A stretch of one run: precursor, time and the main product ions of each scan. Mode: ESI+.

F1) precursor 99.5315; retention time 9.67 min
87.0064; 40.6
88.0061; 37.4
88.9868; 28.6
89.0028; 27.5
96.0045; 33.0
97.0100; 100.0
97.0266; 26.4

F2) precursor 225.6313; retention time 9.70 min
75.9327; 6.2
81.0697; 4.7
100.9921; 4.7
101.9479; 5.2
105.0315; 4.9
109.1019; 5.9
114.9842; 5.2
118.9683; 5.9
121.1041; 8.9
127.0083; 8.4
127.9702; 7.2
135.0518; 4.7
141.0185; 7.2
141.9364; 6.4
144.0536; 6.2
146.9926; 7.2
153.0266; 4.9
158.9651; 5.2
165.1076; 6.4
170.1147; 6.9
174.1154; 4.4
181.0580; 4.7
183.1206; 7.4
185.0571; 4.7
187.1047; 7.9
191.1146; 7.4
191.1797; 8.6
196.1119; 59.3
205.1180; 100.0
213.0568; 15.1
214.1245; 81.7
215.1283; 4.9
219.0466; 4.9
222.0857; 6.4
223.1311; 8.9

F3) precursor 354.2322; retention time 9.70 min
81.0671; 2.4
95.0835; 2.9
107.0824; 3.4
109.1403; 2.5
110.9754; 4.6
119.0531; 1.7
119.0829; 1.8
128.9864; 3.4
139.1445; 1.8
141.0939; 1.7
146.9955; 3.9
153.1658; 1.7
159.1137; 1.8
175.0343; 2.3
187.1133; 2.1
191.1224; 2.7
192.1215; 2.2
196.1080; 6.9
199.0664; 1.9
205.1182; 12.1
233.0717; 1.6
259.2436; 1.8
298.3558; 1.7
314.1873; 1.9
317.1262; 2.4
317.2625; 1.7
319.1834; 1.7
321.2150; 2.5
325.1531; 2.1
331.2955; 2.4
335.2640; 4.8
336.2205; 2.1
340.2270; 1.9
349.2013; 3.1
352.2941; 1.7
354.2321; 100.0

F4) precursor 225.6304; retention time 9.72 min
84.9607; 3.6
95.0492; 3.2
95.0834; 2.7
97.0265; 4.3
109.0651; 4.6
123.9022; 6.8
126.9001; 6.3
137.0476; 4.6
139.9905; 4.9
143.9461; 3.2
145.9278; 5.2
158.0554; 4.0
161.9617; 3.3
163.0407; 3.6
163.0866; 4.8
173.0993; 3.6
175.0130; 4.0
178.1068; 7.9
178.9958; 4.4
183.1185; 4.0
185.0547; 3.2
187.0967; 4.1
191.0658; 4.3
191.1136; 4.9
196.0579; 4.4
196.1177; 11.4
196.2418; 5.1
200.1241; 7.3
200.9714; 6.5
204.9735; 5.6
205.1183; 95.4
213.0574; 8.6
214.1220; 100.0
215.0629; 3.5
223.1227; 10.8
224.1233; 3.3

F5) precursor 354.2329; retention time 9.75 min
77.0030; 1.6
79.0532; 4.4
81.0682; 2.5
121.1019; 5.2
128.9826; 5.0
135.1175; 1.7
155.1045; 1.6
159.1011; 1.7
163.0458; 1.7
173.0101; 2.8
177.0633; 1.9
182.1133; 1.6
196.1087; 4.2
205.1159; 4.1
211.0684; 1.8
214.1076; 1.7
214.1285; 1.7
221.1118; 1.9
234.0662; 1.6
235.1039; 1.6
282.2208; 1.7
285.0959; 4.0
289.2582; 1.6
312.2589; 1.8
313.3773; 1.5
316.3756; 1.9
317.2550; 1.6
324.0648; 1.6
325.6621; 1.6
327.1557; 1.9
331.0848; 1.6
333.1022; 2.5
335.2545; 2.9
352.2459; 2.8
354.2325; 100.0

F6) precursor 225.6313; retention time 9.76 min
93.0680; 17.0
97.9930; 17.5
110.9763; 11.5
117.9791; 18.5
119.9615; 21.5
120.0824; 10.5
123.1179; 13.0
125.0992; 13.0
128.9845; 13.5
131.0478; 11.5
142.9371; 12.0
142.9994; 25.0
147.1172; 23.0
161.1086; 11.5
173.1158; 15.0
184.9667; 12.5
184.9928; 16.0
186.9843; 16.0
189.1640; 11.5
190.0539; 14.5
196.0775; 18.0
196.1128; 30.0
199.0456; 16.5
201.0701; 14.5
201.0945; 16.0
202.0915; 12.5
202.8611; 12.0
203.1230; 16.5
205.0773; 13.0
205.1178; 100.0
210.0754; 32.0
213.0587; 11.5
213.0877; 16.0
214.0820; 12.5
214.1212; 75.0
221.1483; 18.5

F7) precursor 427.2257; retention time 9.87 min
90.9731; 6.8
134.0681; 7.3
134.1122; 8.6
157.0983; 7.0
179.0874; 6.8
188.8820; 7.6
195.0468; 7.8
196.1133; 7.0
201.0903; 7.3
202.9920; 6.8
209.8796; 13.0
210.1258; 10.9
220.1128; 11.5
257.0798; 8.9
264.1742; 15.6
271.0956; 11.2
280.0644; 7.6
283.1081; 7.3
284.1674; 7.0
297.0977; 7.3
309.0639; 7.3
321.3076; 8.3
323.1605; 15.4
325.1525; 14.8
326.1331; 11.7
338.1027; 10.9
339.1085; 16.1
339.1642; 13.8
340.1214; 12.0
361.0588; 7.8
381.2065; 100.0
382.2066; 50.5
388.1196; 8.3
391.8517; 8.9
410.1662; 7.0
427.2256; 62.7

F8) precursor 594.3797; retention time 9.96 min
166.1589; 0.6
167.1603; 0.6
297.6995; 0.9
298.1776; 0.8
310.1064; 0.6
323.7045; 0.7
336.2282; 0.7
337.1095; 1.4
337.2206; 0.9
345.2306; 0.7
350.7092; 0.7
354.2140; 1.3
368.2167; 0.6
373.2543; 0.8
393.7624; 0.9
400.2427; 0.6
407.2569; 0.6
410.7530; 3.6
411.2552; 1.0
411.7573; 1.6
415.7601; 0.8
425.2555; 0.6
467.2950; 1.2
468.3039; 0.6
472.2822; 0.7
475.8163; 0.6
481.3152; 0.7
482.2979; 0.7
490.7897; 0.7
523.8384; 1.3
524.3412; 1.8
580.3860; 2.1
580.8757; 1.0
585.3732; 0.7
592.1784; 0.6
594.3802; 100.0

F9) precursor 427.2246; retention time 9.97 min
79.0579; 4.8
131.0824; 3.9
144.0941; 4.1
175.1470; 4.8
196.9569; 3.9
197.1138; 4.1
215.0538; 5.7
217.0454; 4.1
226.9624; 8.6
227.0795; 4.6
249.1459; 5.2
251.0741; 4.3
265.0819; 10.5
297.1308; 7.3
298.1345; 8.6
302.8886; 4.8
313.1412; 13.4
316.1551; 6.6
320.8762; 4.6
331.2255; 4.5
332.8485; 5.0
337.1563; 5.2
351.1796; 5.5
360.1202; 8.9
362.0572; 5.2
363.0082; 5.4
375.8548; 8.4
381.2076; 20.9
381.7639; 4.3
388.1537; 4.5
394.2300; 4.3
397.8365; 5.7
403.9529; 5.7
404.2243; 4.8
405.1987; 6.8
427.2224; 100.0

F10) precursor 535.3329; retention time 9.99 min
168.0827; 1.6
180.0813; 1.1
181.0891; 5.1
182.0942; 1.6
183.1038; 2.0
184.1122; 1.7
196.1135; 13.2
197.1159; 1.9
250.1572; 1.8
252.1755; 100.0
253.1788; 19.4
254.1825; 1.3
447.2793; 4.4
448.2793; 1.2
479.2650; 1.4
535.3301; 9.5

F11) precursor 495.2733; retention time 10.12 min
119.0850; 17.3
122.1032; 13.0
143.0868; 16.8
145.0583; 8.1
155.0840; 12.7
158.1115; 8.4
160.1256; 8.1
172.1059; 9.0
175.1402; 11.3
188.1473; 8.7
205.0476; 30.9
207.0663; 20.5
219.0708; 13.6
223.1575; 10.1
235.1501; 13.6
244.0206; 8.4
250.1581; 11.3
261.1407; 9.8
270.1512; 12.1
279.1449; 8.4
304.8666; 10.1
314.1402; 8.4
329.1918; 8.7
333.1482; 11.8
347.2013; 29.2
351.1430; 10.7
371.2177; 9.0
393.2040; 19.7
419.2474; 12.1
431.0253; 8.4
441.2886; 8.7
457.2368; 13.6
458.6933; 9.0
476.8026; 9.2
493.3889; 10.7
495.2737; 100.0

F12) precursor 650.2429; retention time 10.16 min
180.0815; 2.8
181.0889; 3.2
182.0926; 2.9
196.1100; 4.2
228.0612; 1.8
236.8659; 2.0
242.0441; 3.3
255.0625; 4.5
256.0665; 2.8
257.0713; 2.4
265.2055; 2.5
266.1624; 3.8
272.0519; 5.1
281.0657; 1.8
284.1619; 5.1
310.0763; 3.1
310.1071; 24.6
311.0681; 2.0
311.1082; 5.8
313.1470; 2.8
318.1175; 2.1
322.0769; 2.4
338.1015; 44.2
339.0991; 8.0
339.3761; 2.3
340.1177; 9.2
341.1262; 2.1
342.1243; 2.0
350.1087; 2.7
384.1783; 1.9
403.2885; 4.0
457.7697; 2.0
494.1514; 2.1
626.4097; 2.0
635.3806; 2.0
650.2381; 100.0

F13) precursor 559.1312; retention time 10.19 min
119.0839; 0.9
123.0467; 0.7
155.0851; 0.9
159.0348; 1.0
161.1337; 0.8
201.1279; 0.9
210.1025; 0.7
223.0649; 2.5
225.0555; 1.6
226.0425; 1.6
227.0424; 1.2
229.0418; 0.7
282.0584; 1.1
285.0166; 1.1
287.0048; 0.7
288.0197; 1.0
299.0839; 1.1
301.0608; 0.9
315.0961; 0.7
316.2095; 1.0
341.6840; 0.7
357.0692; 2.2
357.2144; 0.7
371.0945; 1.1
372.0992; 0.9
373.0961; 3.4
374.1009; 2.1
399.1629; 0.8
431.2502; 0.9
443.7249; 0.9
453.4044; 0.9
471.2775; 0.8
511.0508; 0.8
550.2883; 0.8
557.3220; 1.2
559.1320; 100.0

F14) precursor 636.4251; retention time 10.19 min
101.0760; 4.2
121.0188; 7.1
121.0309; 7.0
147.1139; 4.5
168.0165; 4.5
168.0809; 4.1
181.0896; 51.4
182.0935; 14.6
194.0959; 4.2
196.1120; 86.4
197.1122; 9.5
226.1240; 12.2
232.1132; 5.4
238.1596; 20.5
239.1618; 5.9
250.1584; 6.0
256.0591; 14.7
266.1102; 9.1
266.1553; 100.0
267.1549; 20.0
268.1555; 3.7
284.0595; 6.8
284.1642; 49.3
285.1734; 13.5
336.4016; 3.9
345.2448; 3.7
389.3944; 4.6
486.2608; 4.4
488.1411; 4.2
526.4708; 4.0
533.2131; 3.9
553.2623; 6.6
555.1924; 4.2
618.4109; 11.8
621.3293; 4.2
636.4222; 15.7

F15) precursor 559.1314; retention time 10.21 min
190.0726; 0.5
223.0652; 1.3
224.0631; 1.0
225.0603; 2.2
226.0482; 1.0
226.0632; 1.1
227.0455; 0.5
285.0141; 0.9
287.0055; 0.5
297.0906; 0.8
299.0620; 1.8
300.0682; 1.0
301.0598; 1.0
302.0553; 0.7
355.0704; 0.9
356.0773; 0.8
357.0727; 0.9
371.1001; 1.3
372.1058; 1.7
373.1016; 6.5
374.1029; 0.7
375.0934; 0.9
557.3234; 0.9
557.4438; 0.6
559.1307; 100.0

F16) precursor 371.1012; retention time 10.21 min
91.0585; 14.5
151.0243; 7.4
155.0094; 7.7
183.0760; 6.6
184.8863; 6.8
209.0087; 6.0
213.0281; 7.4
223.0622; 6.8
235.0386; 8.8
239.0685; 11.0
259.0781; 7.1
268.9773; 28.5
273.0884; 22.2
283.0352; 11.2
285.0103; 76.7
286.0162; 20.0
287.0103; 7.7
298.1429; 10.4
299.0628; 20.5
300.0588; 12.6
302.9517; 6.3
315.0840; 7.7
324.0221; 6.8
324.0852; 9.0
331.6503; 8.5
332.2647; 6.3
333.8711; 6.3
338.1123; 6.8
350.2660; 6.3
351.3665; 9.3
355.0690; 100.0
356.0709; 26.9
357.0619; 14.8
368.3910; 6.8
369.3260; 6.6
371.1002; 26.9

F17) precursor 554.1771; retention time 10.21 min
117.9595; 3.9
149.0127; 2.7
207.0346; 7.4
210.0118; 3.5
218.0984; 4.4
221.9975; 3.9
223.0629; 48.2
224.0603; 7.6
225.0423; 47.9
226.0449; 11.4
227.0335; 5.7
267.0032; 9.8
281.0488; 12.8
285.0128; 25.5
286.0104; 7.6
287.0189; 6.4
288.1266; 2.8
297.0837; 5.6
299.0638; 41.7
300.0622; 9.8
301.0537; 5.1
303.0291; 4.5
313.1299; 3.7
345.8680; 3.2
355.0702; 45.7
356.0755; 15.7
357.0685; 8.3
359.0317; 4.3
371.1010; 100.0
372.1043; 18.2
373.0968; 14.3
374.0974; 5.4
445.1205; 5.6
511.2778; 3.5
515.1926; 3.3
540.4888; 2.9

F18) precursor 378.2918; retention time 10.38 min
95.0846; 5.3
103.0561; 3.2
109.1054; 4.1
111.1171; 6.7
112.0294; 13.0
121.0345; 3.7
131.0000; 6.1
137.1302; 3.3
165.1256; 3.1
189.0292; 4.1
215.0698; 4.5
232.9706; 3.3
243.0993; 4.4
245.0977; 2.9
245.1629; 2.9
257.0461; 3.2
259.0969; 5.7
267.2776; 15.2
271.1037; 3.9
286.1870; 2.9
299.1157; 2.9
313.0918; 3.5
313.1417; 13.4
324.2261; 2.9
341.2345; 14.4
341.3081; 35.3
341.4017; 3.6
342.2411; 6.2
342.3122; 10.2
351.0854; 2.9
356.2256; 8.7
359.2471; 21.1
359.3191; 12.1
360.2770; 3.6
360.3288; 6.2
378.2901; 100.0

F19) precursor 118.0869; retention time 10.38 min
116.9531; 8.3
116.9679; 9.7
117.9586; 15.3
117.9761; 11.1
118.0875; 100.0

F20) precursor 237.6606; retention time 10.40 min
81.0681; 16.0
95.0820; 6.9
97.0991; 4.2
109.1032; 6.1
112.9876; 9.5
116.9856; 5.0
131.0011; 32.8
133.0765; 9.5
149.0128; 45.4
155.9725; 10.3
163.9875; 7.6
166.9833; 10.7
167.0219; 37.8
172.0759; 8.4
181.1068; 7.6
193.0548; 7.6
208.1441; 9.5
213.9206; 6.5
217.1483; 84.7
219.2593; 9.2
226.0599; 15.6
226.1130; 12.6
226.1504; 100.0
228.7477; 4.6
236.1173; 8.0

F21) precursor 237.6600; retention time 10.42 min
95.0840; 7.6
100.9893; 5.8
131.0024; 36.3
149.0139; 16.6
151.1488; 8.6
167.0232; 16.2
175.9909; 6.5
177.1384; 8.6
185.0351; 5.4
203.9404; 12.2
204.1259; 6.5
208.1440; 16.2
212.1203; 19.4
217.1483; 100.0
226.0842; 10.1
226.1535; 78.8
231.9517; 6.1

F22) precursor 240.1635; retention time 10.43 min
81.0724; 5.1
83.0860; 11.7
100.9899; 5.1
131.0007; 48.2
149.0123; 54.7
151.1463; 8.3
163.1114; 5.8
165.1631; 7.8
166.9982; 7.1
167.0230; 26.0
183.0799; 6.1
185.0286; 11.2
185.0600; 4.4
199.1404; 10.2
201.0573; 7.8
208.1471; 30.4
215.8999; 5.4
217.0924; 4.9
217.1450; 67.4
217.2487; 6.6
218.0316; 5.6
218.7788; 11.4
223.0955; 6.1
226.1514; 100.0
227.1522; 10.5
228.1518; 5.6

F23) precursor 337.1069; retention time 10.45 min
175.0630; 8.0
228.0869; 9.3
247.1765; 9.7
270.8506; 8.3
283.0301; 10.7
285.0202; 6.2
288.8721; 12.1
294.2438; 9.3
299.7022; 4.2
310.0679; 9.7
310.3566; 11.4
315.1111; 7.3
316.9091; 5.2
317.0912; 7.3
325.1369; 12.1
327.2238; 7.3
331.2145; 24.2
335.2491; 9.0
337.1073; 100.0

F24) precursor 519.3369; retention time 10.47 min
81.0713; 4.4
168.0792; 6.8
169.0878; 3.1
181.0883; 8.5
183.1017; 4.8
184.1202; 3.1
194.1033; 4.0
196.1121; 20.0
213.9467; 4.7
214.0578; 2.9
220.1792; 4.0
235.1363; 4.7
244.1338; 3.3
252.1407; 9.1
252.1754; 100.0
253.1806; 11.0
266.1470; 4.6
267.1631; 6.4
268.1672; 6.7
299.1639; 2.9
305.0910; 3.4
318.2372; 3.1
326.1037; 3.8
334.2151; 5.7
348.1338; 3.3
381.3207; 3.9
400.8100; 2.9
471.2365; 3.1
478.7173; 2.9
499.3107; 4.4
501.3365; 9.2
502.3397; 3.2
516.3089; 3.7
516.8444; 3.8
517.3206; 3.1
519.3353; 21.5

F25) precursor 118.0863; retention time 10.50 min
76.9367; 9.6
118.0888; 100.0

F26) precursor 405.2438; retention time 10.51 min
82.9418; 1.5
93.0716; 1.7
183.0495; 3.2
187.1524; 1.4
189.0554; 1.6
194.0948; 1.7
197.0592; 1.4
199.0712; 2.8
200.0758; 1.4
211.0791; 5.1
213.0968; 1.4
227.0678; 4.3
228.0720; 2.4
230.0955; 1.4
241.0898; 2.3
243.1037; 27.3
244.1148; 2.9
253.1781; 1.7
259.0925; 1.7
267.1081; 1.4
270.1515; 1.4
271.1320; 2.1
282.1110; 1.7
295.1427; 1.8
312.8896; 1.8
321.1523; 1.8
323.0589; 2.8
334.1202; 2.5
335.1213; 5.3
345.1724; 2.2
346.0371; 1.4
373.2241; 2.6
402.7104; 1.6
403.1869; 1.9
403.2216; 1.5
405.2434; 100.0

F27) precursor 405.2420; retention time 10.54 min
138.9071; 4.0
151.0553; 4.0
175.0086; 4.8
185.0855; 3.8
186.0786; 5.9
191.0751; 3.4
194.9038; 3.8
197.0589; 3.4
198.1194; 5.7
214.0645; 3.6
215.0134; 4.8
237.0105; 4.0
243.1011; 67.9
244.1005; 6.2
245.0744; 4.5
247.0885; 5.7
275.0739; 5.7
297.1075; 4.0
302.0493; 4.1
303.0441; 3.6
318.2953; 6.7
330.9492; 5.9
335.1166; 6.5
336.1364; 3.8
336.8267; 3.4
341.0677; 3.4
345.2437; 4.3
361.8858; 4.3
363.0946; 5.3
366.6834; 3.8
380.3364; 3.6
381.0308; 3.8
381.1920; 4.3
391.1501; 5.2
391.7052; 5.5
405.2428; 100.0

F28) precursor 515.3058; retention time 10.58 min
81.0305; 3.1
155.0881; 2.2
168.0798; 3.3
181.0864; 6.1
194.1008; 5.0
195.1069; 4.3
196.1124; 5.1
201.0898; 2.2
206.0929; 2.2
219.0869; 2.0
221.1133; 3.9
225.0565; 2.6
234.1271; 8.2
235.1371; 12.2
236.1486; 3.8
248.1412; 3.9
249.1443; 2.7
250.0703; 2.4
250.1589; 100.0
251.1628; 18.0
252.1720; 5.9
260.1461; 3.6
266.1528; 14.5
267.1532; 3.4
322.1489; 2.6
329.8865; 2.1
332.2008; 2.1
335.1667; 3.0
403.2162; 2.1
448.2605; 2.0
457.2361; 2.1
497.2784; 3.0
497.4014; 3.4
505.9627; 2.9
509.2622; 2.1
515.3096; 8.3

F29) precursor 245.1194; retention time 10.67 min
98.9848; 8.9
115.0563; 7.2
135.0561; 6.6
140.9019; 6.9
144.1462; 6.2
171.0907; 8.9
184.8902; 8.5
188.0739; 4.9
189.0538; 16.4
190.0598; 9.8
192.8688; 6.9
200.1007; 7.2
202.8876; 6.9
207.0683; 10.5
211.0596; 6.9
212.9238; 7.5
213.0907; 6.9
213.2056; 3.9
215.1514; 10.5
216.9989; 10.5
221.1184; 7.9
221.1510; 8.5
222.1553; 8.2
243.1026; 9.5
245.1210; 100.0

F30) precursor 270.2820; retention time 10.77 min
138.0473; 5.5
175.0461; 6.5
180.1889; 6.5
184.1175; 8.4
184.9925; 6.5
194.9127; 5.8
200.0689; 5.5
203.1824; 6.8
217.2024; 9.1
229.0849; 14.6
238.1344; 7.4
247.0787; 6.8
248.1751; 8.4
249.0226; 4.9
251.0311; 4.9
252.1751; 11.7
270.2801; 100.0

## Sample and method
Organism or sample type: Citrus sinensis
Mass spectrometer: maXis 4G
Study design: Citrus trees in groves affected by huanglongbing (HLB, citrus greening) were sampled for leaves, roots and budwood, and extracted with ethanol for untargeted metabolomics. The design compares tissues and disease ratings across rootstocks, scions and groves.
Preparation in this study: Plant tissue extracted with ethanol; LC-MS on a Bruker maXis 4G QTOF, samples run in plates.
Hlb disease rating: 1
Material: Roots
Genotype: rootstock: Swingle
Strain: Hamlin
Study: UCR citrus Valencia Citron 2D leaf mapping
